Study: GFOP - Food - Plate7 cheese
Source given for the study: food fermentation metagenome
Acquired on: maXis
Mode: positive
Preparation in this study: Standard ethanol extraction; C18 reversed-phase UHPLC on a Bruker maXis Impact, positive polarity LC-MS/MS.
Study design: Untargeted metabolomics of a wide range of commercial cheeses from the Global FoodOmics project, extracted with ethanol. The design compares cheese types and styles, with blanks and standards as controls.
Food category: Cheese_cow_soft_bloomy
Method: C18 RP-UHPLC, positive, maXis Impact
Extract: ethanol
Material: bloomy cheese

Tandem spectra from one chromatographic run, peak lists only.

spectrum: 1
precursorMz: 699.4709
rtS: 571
mz_values: [157.1011, 175.1331, 603.5420, 699.4728]
intensity_values: [0.04, 0.04, 0.04, 1.00]

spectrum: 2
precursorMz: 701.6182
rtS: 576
mz_values: [145.0963, 355.2910, 384.3255, 385.3306, 401.3532, 402.3511, 665.5113, 665.5906, 666.5967, 667.6299, 698.4585, 698.9644, 699.4711, 699.9733]
intensity_values: [0.06, 0.12, 1.00, 0.34, 0.53, 0.11, 0.06, 0.36, 0.19, 0.06, 0.23, 0.13, 0.36, 0.18]

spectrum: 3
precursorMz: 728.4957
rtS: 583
mz_values: [563.3745, 728.4935]
intensity_values: [0.08, 1.00]

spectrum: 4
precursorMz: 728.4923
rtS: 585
mz_values: [393.2987, 447.2904, 505.3307, 563.3791, 728.4920]
intensity_values: [0.05, 0.04, 0.05, 0.03, 1.00]

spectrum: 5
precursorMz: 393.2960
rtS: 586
mz_values: [149.0217, 150.0192, 167.0355, 281.1706, 393.2957]
intensity_values: [0.63, 0.06, 0.04, 0.12, 1.00]

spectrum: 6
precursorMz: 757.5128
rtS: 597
mz_values: [117.0907, 184.0697, 447.2863, 451.3352, 505.3278, 755.4536, 757.5131]
intensity_values: [0.03, 0.07, 0.05, 0.04, 0.03, 0.05, 1.00]

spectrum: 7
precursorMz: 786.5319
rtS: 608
mz_values: [117.0895, 157.1011, 175.1297, 184.0728, 186.1219, 389.2509, 447.2925, 505.3291, 563.3691, 621.4164, 679.4587, 737.4829, 738.5108, 786.5350]
intensity_values: [0.02, 0.03, 0.03, 0.15, 0.02, 0.02, 0.02, 0.03, 0.03, 0.03, 0.04, 0.02, 0.02, 1.00]

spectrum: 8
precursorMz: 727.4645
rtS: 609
mz_values: [417.2441, 727.4672]
intensity_values: [0.05, 1.00]

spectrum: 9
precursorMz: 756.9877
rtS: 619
mz_values: [184.0719, 200.1216, 733.4869, 733.9955, 755.4467, 756.9891]
intensity_values: [0.14, 0.06, 0.09, 0.06, 0.12, 1.00]

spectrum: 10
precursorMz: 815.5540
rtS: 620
mz_values: [117.0895, 157.1021, 157.1219, 175.1333, 184.0706, 186.1234, 215.1412, 389.2564, 447.2881, 563.3701, 679.4599, 737.5057, 738.4966, 815.5576]
intensity_values: [0.04, 0.03, 0.02, 0.03, 0.02, 0.04, 0.02, 0.03, 0.04, 0.03, 0.06, 0.02, 0.02, 1.00]

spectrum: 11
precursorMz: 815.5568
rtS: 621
mz_values: [117.0912, 157.1033, 175.1326, 184.0740, 331.2124, 389.2554, 447.2967, 505.3354, 563.3760, 621.4146, 679.4576, 737.4938, 795.5361, 815.5536]
intensity_values: [0.04, 0.02, 0.04, 0.02, 0.02, 0.03, 0.03, 0.04, 0.04, 0.04, 0.02, 0.02, 0.02, 1.00]

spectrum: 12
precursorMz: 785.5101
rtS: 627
mz_values: [87.0451, 184.0734, 417.2486, 418.2613, 475.2985, 479.3722, 533.3223, 762.4928, 763.0117, 785.5120]
intensity_values: [0.05, 0.11, 0.03, 0.03, 0.03, 0.03, 0.04, 0.05, 0.03, 1.00]
